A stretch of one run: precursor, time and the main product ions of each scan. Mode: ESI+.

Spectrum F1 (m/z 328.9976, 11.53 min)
<peaks>
328.9987 / 10000
252.9905 / 1979
252.9950 / 1764
174.9885 / 1527
174.9922 / 1312
252.9995 / 1312
98.9827 / 1097
250.9988 / 882
176.9865 / 667
251.0078 / 667
98.9898 / 430
</peaks>

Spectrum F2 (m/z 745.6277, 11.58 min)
<peaks>
745.6172 / 10000
604.5254 / 1677
604.5358 / 1677
604.5497 / 1677
604.5115 / 1020
</peaks>

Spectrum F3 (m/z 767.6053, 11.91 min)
<peaks>
767.5987 / 10000
767.6104 / 7524
708.5179 / 1123
197.0906 / 562
</peaks>

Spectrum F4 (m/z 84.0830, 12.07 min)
<peaks>
84.0838 / 10000
84.0799 / 7222
68.0567 / 463
</peaks>

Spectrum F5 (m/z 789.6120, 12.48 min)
<peaks>
789.6130 / 10000
789.6209 / 9072
171.1908 / 488
184.0708 / 488
</peaks>

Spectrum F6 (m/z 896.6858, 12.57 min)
<peaks>
896.6978 / 10000
896.6809 / 9182
838.6154 / 7552
838.6236 / 6812
838.6072 / 6072
838.6318 / 5331
838.6481 / 5331
838.6604 / 3036
</peaks>

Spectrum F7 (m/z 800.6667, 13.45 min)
<peaks>
800.6602 / 10000
800.6682 / 8721
800.6762 / 7627
184.0725 / 1132
59.0610 / 365
</peaks>

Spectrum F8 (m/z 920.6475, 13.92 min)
<peaks>
920.6431 / 10000
920.6602 / 9082
920.6345 / 7158
835.6652 / 917
698.0045 / 459
838.6863 / 459
839.2142 / 459
</peaks>

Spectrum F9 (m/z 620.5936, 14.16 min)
<peaks>
602.5783 / 10000
620.5935 / 6328
620.6005 / 5884
602.6026 / 5488
602.5679 / 5000
602.6096 / 1814
262.2563 / 1372
262.2471 / 885
602.5471 / 885
</peaks>

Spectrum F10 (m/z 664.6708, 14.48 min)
<peaks>
664.6740 / 10000
664.6630 / 9434
59.0677 / 1360
629.5266 / 1360
</peaks>

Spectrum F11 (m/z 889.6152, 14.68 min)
<peaks>
889.6321 / 10000
889.6110 / 7168
889.6026 / 6206
889.6237 / 6206
889.6827 / 4939
889.7585 / 4939
889.6406 / 4700
889.7079 / 4639
889.6574 / 4277
889.6743 / 4277
889.7333 / 3374
889.7670 / 3071
889.5858 / 2771
889.6658 / 2469
889.7459 / 2469
889.5773 / 2169
889.7754 / 2169
889.7964 / 1626
</peaks>

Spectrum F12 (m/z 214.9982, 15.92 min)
<peaks>
214.9962 / 10000
59.0665 / 5082
156.9494 / 4262
157.0290 / 3279
173.0889 / 3279
173.1298 / 3279
59.0611 / 2459
127.1111 / 2459
</peaks>

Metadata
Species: Homo sapiens
Preparation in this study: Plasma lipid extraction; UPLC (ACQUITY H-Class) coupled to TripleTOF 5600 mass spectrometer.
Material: plasma
Study: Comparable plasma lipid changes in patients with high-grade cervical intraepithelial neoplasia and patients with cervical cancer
